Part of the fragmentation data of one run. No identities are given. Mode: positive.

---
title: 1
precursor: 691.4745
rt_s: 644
mz_values: [129.9877, 142.9365, 182.1946, 214.1212, 216.9142, 221.9640, 252.9794, 257.0939, 283.2693, 299.0546, 310.8370, 311.3138, 351.0372, 418.1384, 553.7939, 574.4724, 673.6223, 687.5177, 689.4000, 689.4712, 689.5230, 689.9172]
intensity_values: [685, 799, 799, 714, 685, 685, 970, 671, 714, 656, 699, 999, 685, 642, 642, 685, 642, 899, 656, 928, 656, 842]

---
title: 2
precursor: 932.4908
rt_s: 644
mz_values: [175.1458, 226.9513, 344.1659, 352.2595, 441.2925, 512.3510, 524.8196, 572.2969, 596.2686, 608.2687, 682.4066, 683.3962, 864.4883, 865.4974, 866.4877, 896.5194, 897.5159, 898.5229, 914.5236, 915.5260, 916.5247, 917.5354]
intensity_values: [176, 306, 216, 301, 245, 252, 174, 194, 190, 261, 230, 250, 446, 303, 214, 999, 299, 321, 640, 254, 480, 205]

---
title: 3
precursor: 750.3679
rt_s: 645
mz_values: [653.3169, 693.3442, 694.3477, 709.3784, 710.3828, 711.3809, 712.3788, 713.3829]
intensity_values: [20, 29, 29, 999, 500, 486, 149, 29]

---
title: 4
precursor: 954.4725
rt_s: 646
mz_values: [197.9699, 226.9516, 290.2070, 441.3086, 449.3538, 455.3259, 510.2098, 515.9210, 566.8820, 590.2419, 591.2526, 651.2613, 652.2651, 653.2665, 654.2554, 708.4196, 709.3971, 869.5501, 870.5627, 918.5201, 919.5498, 950.3724]
intensity_values: [346, 692, 346, 333, 327, 320, 320, 372, 327, 379, 679, 999, 398, 496, 379, 411, 477, 340, 333, 320, 366, 359]

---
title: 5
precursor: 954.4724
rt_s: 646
mz_values: [226.9519, 292.0001, 311.9301, 395.1852, 411.2123, 425.7823, 441.2989, 442.2976, 522.5908, 536.4721, 591.2560, 651.2630, 652.2601, 653.2646, 654.2553, 770.8553, 821.8410, 869.5684, 913.5443, 918.5485, 919.5477, 951.0334]
intensity_values: [372, 221, 209, 255, 230, 213, 493, 301, 297, 334, 451, 999, 572, 435, 288, 209, 330, 230, 230, 330, 242, 263]

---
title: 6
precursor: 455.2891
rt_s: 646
mz_values: [175.0113, 210.1876, 226.9517, 233.9147, 265.9673, 288.0349, 315.1580, 316.1621, 338.3763, 371.1646, 375.1317, 413.2632, 413.3580, 452.2317, 453.2291, 453.2897, 453.4838]
intensity_values: [544, 455, 544, 518, 518, 632, 493, 556, 455, 518, 581, 455, 518, 442, 594, 999, 417]

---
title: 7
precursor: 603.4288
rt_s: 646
mz_values: [141.0521, 150.1301, 173.0747, 185.1152, 226.9525, 232.9812, 279.1476, 284.3015, 291.0758, 310.3099, 310.9187, 312.3310, 327.3331, 336.9309, 337.1647, 555.8184, 583.5220, 584.4550, 600.6027, 601.3492, 601.4706, 601.6042]
intensity_values: [396, 414, 441, 441, 630, 369, 414, 396, 486, 549, 495, 369, 396, 450, 396, 504, 495, 387, 927, 630, 999, 603]

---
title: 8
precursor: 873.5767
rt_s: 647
mz_values: [175.0008, 226.9533, 242.9641, 253.7837, 260.9959, 315.1501, 345.2665, 362.9351, 430.9164, 441.2958, 442.2999, 455.3129, 456.3205, 457.2628, 457.3185, 458.2675, 498.8990, 514.2098, 543.4084, 811.4509, 820.3641, 869.5608]
intensity_values: [124, 550, 143, 131, 115, 113, 131, 150, 120, 930, 391, 999, 548, 150, 214, 138, 180, 110, 110, 113, 122, 110]

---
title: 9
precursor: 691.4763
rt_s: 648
mz_values: [144.9429, 216.9666, 226.9495, 243.1191, 271.0776, 275.1619, 281.0559, 287.1439, 311.2992, 420.8728, 424.3748, 441.2994, 509.2172, 521.2416, 525.2704, 569.4409, 609.4158, 619.3700, 651.4118, 659.4310, 687.5051, 689.5240]
intensity_values: [350, 350, 583, 343, 999, 350, 401, 357, 335, 328, 394, 328, 372, 314, 343, 314, 314, 372, 357, 328, 496, 445]

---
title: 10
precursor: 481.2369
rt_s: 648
mz_values: [158.9637, 226.9500, 239.1636, 242.9175, 255.1519, 256.9638, 281.0726, 303.9366, 307.1997, 315.1472, 325.0773, 342.2703, 371.1759, 433.3298, 439.1949, 441.2950, 442.2978, 442.3535, 443.3127, 467.3498, 478.7504, 479.2946]
intensity_values: [46, 44, 45, 51, 52, 47, 49, 44, 49, 43, 71, 57, 60, 50, 58, 999, 290, 56, 50, 44, 66, 95]

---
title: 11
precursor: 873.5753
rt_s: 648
mz_values: [175.9497, 226.9508, 243.9445, 255.2314, 264.9102, 315.1573, 329.1806, 333.2151, 353.2288, 441.2973, 442.3000, 443.3027, 455.3102, 456.3129, 457.2685, 457.3242, 520.2607, 532.8918, 595.4624, 673.4044, 743.5034, 830.3059]
intensity_values: [77, 254, 118, 81, 85, 89, 75, 85, 95, 999, 155, 100, 907, 227, 138, 105, 75, 77, 86, 109, 86, 80]

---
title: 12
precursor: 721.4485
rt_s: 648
mz_values: [135.0016, 135.0178, 158.9651, 176.0659, 226.9504, 295.0925, 362.9312, 447.9014, 449.1432, 467.2673, 473.3099, 495.2956, 496.2958, 498.8979, 545.3955, 555.8698, 582.8682, 583.8807, 657.3272, 663.7819, 673.4256, 719.8214]
intensity_values: [392, 313, 614, 300, 914, 379, 313, 999, 307, 326, 313, 522, 405, 666, 326, 372, 346, 463, 307, 333, 320, 353]

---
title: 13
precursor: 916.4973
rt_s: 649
mz_values: [226.9527, 227.9660, 294.9478, 328.1163, 362.9326, 384.1739, 393.0516, 430.9146, 494.5640, 495.5690, 496.5798, 568.3587, 578.2937, 584.3773, 654.4527, 753.4503, 866.5066, 867.4972, 898.5363, 899.5392, 900.5297, 901.5220]
intensity_values: [103, 69, 64, 65, 95, 67, 75, 91, 999, 333, 181, 61, 62, 60, 67, 82, 78, 66, 287, 294, 243, 72]

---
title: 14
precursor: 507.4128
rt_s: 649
mz_values: [158.9685, 159.0312, 243.9487, 253.0198, 256.2643, 262.0929, 284.2956, 373.2024, 437.2367, 439.1452, 441.2973, 442.3014, 468.3477, 480.2574, 492.5409, 504.1679, 504.4536, 504.5299, 505.3223, 505.3800, 505.4347, 505.5206]
intensity_values: [111, 117, 180, 121, 314, 111, 125, 111, 564, 133, 999, 351, 109, 115, 164, 111, 218, 111, 275, 121, 242, 170]

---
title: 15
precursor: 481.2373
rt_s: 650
mz_values: [108.0792, 151.1508, 187.0014, 226.9524, 227.2031, 227.9507, 233.2299, 245.0962, 275.9774, 308.1836, 323.1672, 327.9356, 351.3196, 352.3909, 372.1613, 399.4028, 434.3826, 441.2971, 442.3045, 443.3029, 478.3556, 479.4030]
intensity_values: [52, 45, 69, 88, 72, 50, 65, 53, 53, 46, 50, 46, 53, 49, 49, 65, 58, 999, 284, 77, 59, 53]

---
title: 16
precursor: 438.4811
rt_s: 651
mz_values: [102.9025, 150.9312, 214.2582, 222.1331, 232.9851, 242.2786, 256.2502, 280.1763, 300.9692, 304.9685, 315.1490, 336.9752, 347.2445, 369.1473, 369.2085, 370.9466, 371.1597, 425.9184, 435.3713, 436.2991]
intensity_values: [321, 339, 356, 347, 339, 443, 356, 469, 356, 304, 434, 304, 330, 339, 469, 313, 999, 608, 704, 321]

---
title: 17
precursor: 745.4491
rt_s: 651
mz_values: [226.9523, 312.3244, 455.3073, 489.2507, 497.3097, 498.3123, 546.9918, 677.3568, 677.4340, 678.4471, 693.3483, 709.3825, 710.3810, 743.4240]
intensity_values: [30, 22, 21, 29, 64, 21, 20, 23, 26, 21, 60, 999, 124, 23]

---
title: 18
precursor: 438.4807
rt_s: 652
mz_values: [99.0412, 148.1108, 166.0132, 214.2563, 232.9751, 243.2871, 273.0602, 315.0983, 315.1582, 323.3006, 356.2278, 357.1449, 369.1625, 371.1606, 393.1706, 402.2509, 420.3918, 436.2305, 436.3063, 436.3434]
intensity_values: [473, 552, 460, 447, 605, 512, 500, 539, 999, 618, 631, 789, 526, 947, 526, 512, 578, 631, 500, 473]

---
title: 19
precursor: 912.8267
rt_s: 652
mz_values: [158.9696, 220.2211, 226.9545, 228.9530, 301.1679, 335.1838, 378.9035, 430.9091, 455.2546, 456.3168, 493.7024, 494.5660, 495.5710, 496.5755, 498.9372, 551.4128, 566.8898, 648.8199, 845.6088, 909.6497, 910.6655, 910.7806]
intensity_values: [37, 41, 54, 36, 35, 35, 35, 51, 35, 36, 34, 999, 366, 98, 39, 35, 47, 35, 35, 132, 76, 37]

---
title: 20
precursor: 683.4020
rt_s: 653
mz_values: [142.9375, 145.0917, 189.1526, 226.9486, 249.1702, 277.1134, 279.1612, 283.2668, 311.2912, 431.9274, 469.0902, 474.9400, 495.2633, 503.2940, 528.3864, 546.4482, 598.3937, 613.3357, 663.4497, 679.4562, 680.4575, 681.4420]
intensity_values: [328, 386, 408, 386, 335, 386, 364, 350, 335, 445, 328, 364, 445, 328, 364, 445, 364, 386, 357, 999, 722, 627]

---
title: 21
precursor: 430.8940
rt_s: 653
mz_values: [127.1493, 149.0213, 150.0251, 158.9633, 167.0354, 221.1489, 226.9518, 227.9565, 258.2445, 293.0652, 294.9453, 307.1821, 309.2854, 311.2960, 312.3111, 361.0094, 362.6940, 362.9594, 374.2671, 416.2682, 428.4329, 429.3124]
intensity_values: [40, 105, 35, 183, 98, 37, 999, 57, 39, 37, 51, 40, 40, 60, 50, 37, 40, 37, 44, 44, 57, 148]

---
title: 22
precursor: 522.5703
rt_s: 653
mz_values: [105.0696, 158.9586, 210.0864, 251.9860, 264.2821, 284.3012, 285.3040, 298.3420, 310.3397, 320.8630, 329.2021, 442.3073, 454.4398, 455.3120, 455.4481, 485.3740, 500.8227, 519.0809, 519.2533, 519.2941, 520.4354, 520.4669]
intensity_values: [180, 284, 196, 188, 172, 200, 172, 208, 168, 168, 168, 176, 340, 999, 360, 316, 196, 208, 188, 180, 208, 188]

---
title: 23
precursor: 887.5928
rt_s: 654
mz_values: [226.9537, 237.1182, 294.9385, 315.1612, 392.8803, 455.3119, 456.3145, 457.3232, 458.2511, 465.3598, 471.2921, 472.2928, 486.8966, 494.5641, 550.3588, 670.3688, 675.4196, 710.3837, 866.7195, 884.5003, 885.6014, 887.5944]
intensity_values: [118, 42, 45, 40, 38, 999, 308, 75, 37, 49, 118, 59, 38, 97, 38, 41, 40, 50, 38, 42, 55, 90]

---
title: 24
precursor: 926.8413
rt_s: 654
mz_values: [216.9343, 226.9514, 243.9455, 280.9990, 313.2704, 316.1725, 343.1064, 430.9119, 492.2598, 494.5664, 495.5688, 496.5676, 497.3372, 634.8827, 640.9583, 651.8615, 718.8260, 756.3643, 787.8466, 859.5428, 868.4839, 911.8480]
intensity_values: [39, 117, 51, 30, 33, 34, 29, 40, 30, 999, 414, 91, 33, 38, 33, 55, 31, 30, 37, 49, 35, 32]

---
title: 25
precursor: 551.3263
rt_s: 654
mz_values: [122.0985, 130.1636, 166.0875, 169.1248, 179.0943, 184.1091, 226.2475, 240.2696, 254.2752, 274.1657, 277.1592, 282.2815, 283.2721, 428.4305, 441.4539, 465.5100, 482.2653, 483.3681, 485.3477, 549.3574, 549.4624, 549.5021]
intensity_values: [808, 563, 489, 531, 691, 521, 436, 542, 446, 648, 446, 712, 489, 659, 468, 510, 510, 457, 510, 999, 531, 712]

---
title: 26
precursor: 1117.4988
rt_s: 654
mz_values: [122.0774, 128.1426, 172.1152, 226.9496, 286.0399, 318.0081, 362.9309, 395.4341, 430.9081, 446.8810, 471.1045, 472.1125, 473.1033, 474.1072, 475.1006, 665.4695, 677.4537, 686.4443, 814.4234, 1096.5210, 1096.6924, 1115.6019]
intensity_values: [99, 120, 153, 187, 87, 79, 105, 82, 141, 79, 999, 455, 662, 297, 191, 84, 85, 82, 79, 89, 82, 107]

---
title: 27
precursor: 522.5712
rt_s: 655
mz_values: [182.0712, 184.8910, 261.1340, 268.2079, 270.2765, 299.3450, 320.8773, 323.9838, 336.9160, 356.3361, 442.3199, 454.4405, 455.3158, 456.3085, 456.4095, 485.7907, 519.3376, 519.4801, 520.3248, 520.4634, 520.5607, 520.8372]
intensity_values: [205, 223, 196, 260, 397, 187, 415, 242, 196, 260, 187, 283, 999, 292, 233, 182, 205, 401, 306, 187, 347, 242]

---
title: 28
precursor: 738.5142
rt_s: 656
mz_values: [83.0435, 109.0996, 137.1270, 158.9603, 226.9514, 305.1736, 310.9256, 430.9095, 493.2229, 495.5592, 512.3293, 550.4189, 551.4240, 629.4495, 630.4537, 661.3947, 662.4494, 670.3709, 675.4573, 735.4723, 735.5409, 736.5404]
intensity_values: [225, 225, 200, 233, 820, 271, 196, 262, 196, 212, 200, 204, 258, 999, 358, 208, 200, 391, 395, 262, 387, 295]

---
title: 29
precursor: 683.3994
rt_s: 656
mz_values: [109.0622, 126.0159, 189.1604, 200.9491, 217.9673, 226.9498, 231.0562, 240.0939, 266.1749, 351.1746, 362.9329, 372.1772, 381.1191, 426.2092, 461.3033, 494.5674, 548.1362, 549.3763, 561.3774, 602.5182, 625.7952, 681.4081]
intensity_values: [528, 494, 595, 505, 572, 718, 505, 505, 494, 528, 629, 516, 606, 528, 539, 572, 617, 505, 651, 718, 539, 999]

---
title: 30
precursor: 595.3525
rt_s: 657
mz_values: [142.9397, 144.0815, 226.9474, 252.8840, 254.2911, 294.9443, 310.3066, 327.3309, 332.2676, 358.1416, 362.9238, 425.1909, 441.3021, 455.4365, 467.3927, 471.3506, 492.5469, 517.7988, 525.2952, 526.2922, 529.4058, 556.4631]
intensity_values: [615, 979, 948, 535, 504, 565, 464, 999, 535, 535, 464, 454, 565, 484, 484, 484, 484, 494, 595, 565, 474, 484]

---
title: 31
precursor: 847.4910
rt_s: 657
mz_values: [134.0921, 159.0766, 213.1000, 230.0017, 241.1991, 307.9465, 310.1155, 362.9298, 413.2283, 427.2820, 430.9140, 438.4968, 439.5081, 447.2262, 472.9073, 495.5698, 545.3066, 697.3218, 758.8788, 801.4564, 844.7093, 845.5547]
intensity_values: [539, 470, 450, 460, 470, 509, 480, 735, 470, 725, 666, 813, 460, 450, 480, 460, 744, 470, 500, 548, 539, 999]

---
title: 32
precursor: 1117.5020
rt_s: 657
mz_values: [116.0520, 172.1177, 226.9518, 262.7251, 362.9254, 441.3035, 442.3074, 471.1071, 472.1107, 473.1046, 474.1093, 620.0287, 688.7196, 692.7312, 695.6150, 696.8805, 760.3597, 783.1920, 833.0662, 913.8565, 1092.7815, 1115.3164]
intensity_values: [65, 155, 121, 69, 76, 83, 66, 999, 157, 491, 125, 66, 71, 60, 74, 62, 59, 65, 60, 74, 64, 62]

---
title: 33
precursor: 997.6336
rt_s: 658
mz_values: [226.9538, 227.2023, 228.2006, 242.9239, 316.2295, 319.1345, 447.9002, 472.9164, 473.1284, 494.5692, 509.5499, 510.5611, 589.8367, 645.4478, 659.4241, 661.4311, 794.4327, 797.5228, 909.6151, 934.3471, 994.7200, 995.4760]
intensity_values: [675, 416, 416, 425, 453, 435, 435, 444, 425, 999, 527, 453, 500, 462, 472, 527, 518, 518, 444, 527, 555, 490]

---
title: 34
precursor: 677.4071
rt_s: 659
mz_values: [123.1196, 142.9387, 144.9428, 173.1331, 204.0102, 225.0189, 226.9525, 241.0081, 255.0405, 265.9606, 359.9137, 466.2188, 469.9227, 555.4660, 575.2967, 635.9619, 642.4272, 674.4197, 674.6130, 674.9366, 675.4208, 675.6234]
intensity_values: [229, 969, 216, 220, 271, 224, 588, 364, 224, 284, 224, 271, 271, 216, 224, 292, 377, 300, 262, 262, 999, 271]

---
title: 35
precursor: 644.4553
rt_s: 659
mz_values: [115.1106, 153.0333, 175.9602, 215.0507, 216.1436, 226.1308, 278.9046, 283.2520, 304.2314, 317.2243, 346.2753, 371.1623, 471.3505, 473.1149, 556.2777, 568.4296, 631.1581, 640.9426, 641.4470, 641.5500, 641.9195, 642.9171]
intensity_values: [738, 651, 781, 796, 767, 999, 623, 651, 623, 753, 666, 767, 680, 724, 666, 868, 868, 695, 637, 695, 724, 781]

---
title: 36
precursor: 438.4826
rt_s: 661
mz_values: [188.9986, 197.7820, 214.2504, 217.1069, 220.0904, 242.2856, 271.3257, 300.9650, 303.2321, 315.1529, 315.1723, 324.4025, 371.1594, 379.9294, 394.2235, 397.0656, 421.3579, 424.4272, 435.3032, 436.2775, 436.3026, 436.7467]
intensity_values: [452, 509, 999, 471, 452, 566, 424, 688, 415, 415, 443, 462, 471, 433, 415, 424, 490, 443, 433, 424, 518, 556]

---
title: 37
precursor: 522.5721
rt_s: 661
mz_values: [142.9489, 218.1344, 251.1712, 270.2791, 270.3185, 271.3241, 320.8650, 331.2195, 342.3212, 439.1607, 441.3065, 452.4313, 455.3079, 455.4314, 456.3138, 457.8809, 477.2657, 519.3006, 519.3432, 519.4692, 520.3322, 520.4796]
intensity_values: [339, 391, 269, 442, 493, 326, 314, 403, 301, 371, 326, 326, 999, 448, 384, 371, 282, 397, 301, 877, 359, 960]

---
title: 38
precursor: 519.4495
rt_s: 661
mz_values: [130.1552, 150.1371, 216.9222, 217.0835, 254.3129, 268.2988, 271.2864, 298.3622, 317.9331, 349.1816, 362.1820, 364.3858, 370.6654, 370.9452, 385.2505, 441.2929, 455.3127, 485.2988, 516.3809, 516.4795, 517.3080, 517.3682]
intensity_values: [489, 630, 478, 500, 522, 500, 489, 478, 489, 489, 554, 522, 478, 467, 576, 543, 999, 630, 500, 597, 478, 652]

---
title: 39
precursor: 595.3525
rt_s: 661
mz_values: [95.0884, 113.0994, 142.9347, 144.0790, 175.0899, 184.8928, 252.8731, 259.0571, 265.9754, 321.2096, 345.2805, 371.1560, 450.2437, 455.3170, 525.2861, 529.6478, 550.6074, 555.4531, 556.3405, 592.3972, 593.3768, 593.4687]
intensity_values: [638, 554, 541, 939, 541, 614, 674, 590, 566, 578, 614, 818, 758, 927, 987, 566, 602, 590, 554, 795, 999, 662]

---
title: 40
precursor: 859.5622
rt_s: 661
mz_values: [184.8819, 226.9499, 316.2286, 362.9231, 399.3769, 427.2873, 438.5006, 439.5018, 441.2967, 442.3016, 442.3736, 443.3099, 455.3081, 492.0736, 495.5618, 572.3498, 583.8862, 588.4536, 728.2139, 828.0922, 842.4767, 857.5436]
intensity_values: [79, 267, 82, 85, 90, 159, 569, 195, 999, 290, 84, 106, 132, 74, 170, 88, 140, 82, 82, 93, 79, 82]

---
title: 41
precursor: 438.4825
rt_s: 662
mz_values: [122.0376, 181.1693, 197.9807, 209.0547, 214.2506, 230.2759, 242.2871, 243.2876, 257.1132, 304.9151, 327.3230, 330.9586, 357.1482, 369.9683, 371.1611, 377.2266, 387.1393, 402.2573, 406.2826, 435.2847, 436.4955]
intensity_values: [402, 298, 285, 318, 409, 350, 396, 350, 435, 305, 357, 292, 285, 389, 999, 292, 311, 292, 305, 396, 363]

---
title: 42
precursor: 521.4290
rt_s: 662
mz_values: [102.1264, 122.0969, 130.9920, 210.1178, 239.1415, 284.2906, 324.2339, 351.2298, 411.1855, 429.2952, 441.2922, 455.3153, 456.3240, 461.4220, 488.3469, 518.3649, 518.4632, 518.5547, 518.8851, 519.4711, 519.5585, 519.7966]
intensity_values: [135, 117, 123, 144, 138, 126, 135, 129, 126, 155, 129, 691, 170, 120, 176, 144, 319, 129, 182, 999, 287, 132]

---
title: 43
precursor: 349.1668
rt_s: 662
mz_values: [129.9918, 135.1331, 158.9634, 201.1688, 246.1097, 252.2826, 254.2430, 280.1318, 281.1019, 331.2556, 347.1355, 347.1738, 347.2083, 347.2553]
intensity_values: [384, 342, 436, 342, 316, 419, 427, 444, 342, 342, 846, 999, 419, 632]

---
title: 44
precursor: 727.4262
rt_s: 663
mz_values: [135.0776, 143.0322, 212.1071, 226.9547, 245.1615, 257.0079, 258.1673, 294.9451, 309.1729, 350.2384, 416.2711, 431.3097, 466.3769, 531.3390, 549.3425, 599.4628, 663.4446, 668.7939, 685.4351, 709.5867, 724.4921, 725.6218]
intensity_values: [658, 694, 646, 877, 658, 853, 646, 573, 634, 621, 548, 731, 573, 536, 560, 536, 853, 682, 999, 621, 816, 621]

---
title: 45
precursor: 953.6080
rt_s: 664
mz_values: [226.9501, 242.9138, 283.2782, 293.1906, 325.1375, 362.9228, 379.9238, 441.2983, 494.5616, 495.5598, 519.4752, 521.4529, 522.4575, 531.2357, 559.2375, 569.3967, 591.2611, 592.2584, 654.4154, 679.4540, 747.5038, 870.5722]
intensity_values: [203, 98, 117, 107, 98, 131, 115, 159, 145, 119, 227, 999, 402, 135, 137, 100, 127, 100, 121, 133, 123, 135]

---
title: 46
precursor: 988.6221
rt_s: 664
mz_values: [149.0976, 165.1291, 226.9564, 342.2234, 344.2080, 430.9145, 441.2982, 442.2910, 494.5637, 544.1168, 569.4508, 570.4609, 591.2591, 592.2635, 685.2210, 709.3785, 710.1698, 710.3856, 711.3806, 712.3822, 716.3403, 986.5463]
intensity_values: [106, 104, 251, 165, 133, 163, 326, 175, 298, 112, 100, 279, 116, 96, 130, 999, 98, 534, 840, 179, 100, 110]

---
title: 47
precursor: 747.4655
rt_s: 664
mz_values: [653.3229, 693.3478, 709.3800, 710.3831, 711.3788, 712.3835]
intensity_values: [21, 69, 999, 349, 238, 23]

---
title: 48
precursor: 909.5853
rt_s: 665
mz_values: [103.0576, 106.0262, 226.9486, 281.9366, 352.8951, 362.9273, 441.3024, 494.5651, 495.5709, 496.5725, 499.5354, 533.2396, 634.8652, 637.4067, 689.2403, 691.4302, 701.3408, 702.8528, 772.3234, 905.6616, 906.5733, 906.8715]
intensity_values: [70, 50, 111, 60, 56, 132, 83, 999, 293, 80, 66, 51, 76, 57, 52, 56, 62, 75, 65, 65, 71, 56]

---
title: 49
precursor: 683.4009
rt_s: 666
mz_values: [144.9353, 148.1272, 150.1223, 173.0837, 261.1945, 264.9257, 265.1039, 269.1305, 276.2285, 291.9720, 296.2038, 456.2724, 485.3029, 550.3456, 617.2603, 618.3881, 645.4406, 665.5759, 679.5009, 679.9200, 680.4661, 681.5193]
intensity_values: [611, 611, 564, 552, 682, 564, 588, 517, 611, 517, 658, 564, 540, 517, 517, 646, 529, 517, 564, 752, 999, 611]

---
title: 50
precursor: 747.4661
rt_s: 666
mz_values: [653.3224, 693.3487, 694.3561, 709.3798, 710.3823, 711.3807, 745.4168]
intensity_values: [24, 54, 26, 999, 332, 237, 22]

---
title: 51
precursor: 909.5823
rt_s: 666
mz_values: [226.9500, 294.9406, 298.0289, 362.9254, 392.3174, 430.9158, 450.8225, 479.4856, 494.5650, 495.5683, 498.9018, 570.4423, 634.8766, 635.8726, 641.8579, 654.1715, 702.8559, 904.6738, 905.5696, 906.6621, 907.6856, 907.7917]
intensity_values: [168, 48, 37, 149, 31, 54, 33, 31, 999, 478, 40, 41, 62, 48, 34, 38, 48, 45, 46, 35, 57, 38]

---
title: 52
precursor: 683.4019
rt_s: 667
mz_values: [150.1289, 151.1326, 199.1390, 218.1050, 265.9634, 271.1553, 309.1940, 371.2365, 379.9101, 482.0732, 520.5871, 540.8541, 549.4127, 601.2770, 605.5112, 633.4993, 642.8904, 679.4515, 680.4550, 680.5079, 680.5693, 681.4327]
intensity_values: [999, 441, 313, 257, 268, 273, 257, 251, 296, 290, 251, 296, 246, 273, 402, 273, 268, 608, 396, 324, 268, 446]

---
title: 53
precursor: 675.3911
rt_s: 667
mz_values: [142.9387, 150.1285, 196.9852, 197.9780, 241.0110, 247.2099, 257.0974, 259.0923, 291.2721, 307.7051, 309.0750, 435.9388, 441.3027, 470.9222, 557.4893, 561.3293, 569.4501, 579.3459, 628.4205, 656.0765, 673.4150, 673.4945]
intensity_values: [999, 491, 248, 333, 639, 243, 216, 221, 212, 293, 261, 216, 234, 225, 293, 234, 239, 216, 225, 216, 374, 221]

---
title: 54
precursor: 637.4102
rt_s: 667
mz_values: [108.0762, 142.9394, 158.9618, 191.1057, 226.9532, 234.1608, 283.2641, 310.2482, 362.9244, 399.1185, 430.9129, 477.2484, 554.5031, 569.4557, 570.4533, 572.2784, 606.8921, 633.4542, 634.4450, 634.8022, 635.4179, 635.5674]
intensity_values: [266, 275, 383, 229, 500, 233, 345, 224, 794, 219, 383, 238, 219, 999, 630, 243, 280, 243, 261, 271, 420, 243]

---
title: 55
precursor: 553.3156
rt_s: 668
mz_values: [105.0709, 254.2832, 278.2866, 299.1742, 372.3573, 385.1599, 394.2396, 441.2141, 455.3298, 469.8090, 475.2640, 497.2794, 498.2843, 499.2856, 506.7496, 513.2978, 518.2878, 520.5799, 550.4958, 550.6276, 551.3554, 551.6333]
intensity_values: [78, 66, 84, 53, 54, 75, 54, 182, 57, 57, 53, 999, 428, 111, 56, 59, 60, 58, 123, 270, 342, 276]

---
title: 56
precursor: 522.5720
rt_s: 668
mz_values: [105.0695, 114.9931, 119.9647, 170.0888, 216.9253, 252.2671, 254.2836, 270.2845, 273.9777, 320.8726, 383.3119, 425.1987, 480.4582, 485.7990, 486.2992, 487.3047, 490.3274, 519.3282, 519.4268, 519.4842, 520.4054, 520.5701]
intensity_values: [441, 509, 500, 411, 421, 480, 803, 411, 441, 509, 421, 509, 480, 451, 480, 490, 441, 470, 735, 803, 421, 999]

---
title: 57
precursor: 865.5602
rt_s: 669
mz_values: [226.9568, 227.2024, 270.1602, 339.1403, 418.8823, 438.5046, 442.3073, 494.5621, 546.9948, 582.4784, 585.2915, 586.2307, 660.7902, 664.4666, 688.9226, 695.4568, 702.8499, 730.9290, 799.4837, 816.5369, 862.5838, 862.6616]
intensity_values: [938, 615, 453, 461, 453, 922, 546, 784, 423, 546, 376, 369, 438, 400, 376, 538, 999, 384, 430, 461, 453, 561]

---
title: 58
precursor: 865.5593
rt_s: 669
mz_values: [122.0947, 183.1729, 217.9432, 227.2058, 243.9414, 252.8675, 284.2771, 337.3134, 340.3061, 430.8876, 431.3466, 434.2945, 438.5014, 441.2988, 510.4289, 727.4562, 854.7427, 857.5436, 861.6371, 861.7154, 862.6465, 863.5153]
intensity_values: [453, 471, 462, 500, 453, 490, 537, 462, 443, 453, 575, 443, 999, 547, 462, 830, 481, 556, 471, 443, 698, 453]

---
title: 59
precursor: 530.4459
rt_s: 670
mz_values: [105.0669, 105.0898, 107.0845, 123.1215, 159.1139, 162.9955, 226.9462, 247.2128, 256.9727, 258.1128, 265.1881, 294.9309, 395.2195, 426.4105, 443.1939, 473.3345, 511.2430, 516.4985, 521.8900, 528.4258, 528.5106, 528.5419]
intensity_values: [999, 426, 453, 491, 472, 435, 740, 527, 407, 407, 491, 407, 398, 453, 472, 398, 527, 509, 463, 426, 444, 564]

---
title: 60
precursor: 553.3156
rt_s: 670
mz_values: [137.1113, 138.1268, 158.9658, 186.0824, 254.2822, 283.3149, 297.2835, 351.1476, 403.2835, 430.4461, 447.4186, 464.5287, 497.2759, 498.2816, 509.5390, 509.5930, 517.3311, 550.4855, 550.6260, 551.3539, 551.5731, 551.6279]
intensity_values: [141, 165, 278, 155, 455, 150, 150, 147, 144, 150, 144, 150, 344, 269, 147, 168, 147, 260, 999, 960, 269, 272]

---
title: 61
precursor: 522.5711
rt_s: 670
mz_values: [184.8910, 189.1243, 193.1467, 215.0882, 254.2818, 260.2433, 266.1579, 268.2920, 270.3083, 372.2299, 380.4257, 390.9032, 405.3643, 419.2442, 433.4198, 442.3104, 454.4447, 455.3092, 485.8026, 486.3028, 519.8099, 520.8358]
intensity_values: [374, 420, 383, 495, 485, 430, 598, 383, 719, 430, 374, 383, 476, 476, 411, 439, 485, 897, 383, 999, 560, 411]

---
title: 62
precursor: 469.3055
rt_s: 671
mz_values: [116.0548, 128.1446, 172.1151, 173.0759, 173.1161, 181.0434, 265.9611, 266.9638, 286.0347, 331.1975, 341.2136, 355.8171, 359.0338, 405.1201, 428.2773, 436.5079, 455.2613, 466.3295, 466.5335, 467.2840, 467.3755, 467.5268]
intensity_values: [443, 521, 999, 426, 408, 339, 904, 617, 356, 365, 365, 391, 356, 339, 339, 348, 365, 391, 799, 504, 408, 382]

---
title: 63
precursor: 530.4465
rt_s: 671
mz_values: [133.0843, 158.9658, 184.1655, 217.1097, 226.9493, 242.9231, 250.1647, 260.2370, 282.3277, 304.2899, 305.1722, 374.1369, 417.3273, 420.7615, 426.4110, 428.4125, 455.3138, 478.8318, 497.2917, 527.3691, 528.2469, 528.5432]
intensity_values: [243, 233, 209, 257, 999, 224, 219, 214, 243, 219, 209, 271, 209, 224, 713, 219, 228, 233, 224, 238, 228, 343]

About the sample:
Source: Cyanobacteria
Instrument: maXis
Study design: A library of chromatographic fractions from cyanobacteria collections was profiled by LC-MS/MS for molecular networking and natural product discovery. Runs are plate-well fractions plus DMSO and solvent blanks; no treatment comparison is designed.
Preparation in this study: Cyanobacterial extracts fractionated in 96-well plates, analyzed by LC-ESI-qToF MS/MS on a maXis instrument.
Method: LC-ESI-qToF MS/MS, maXis
Dataset: Cyanobacteria
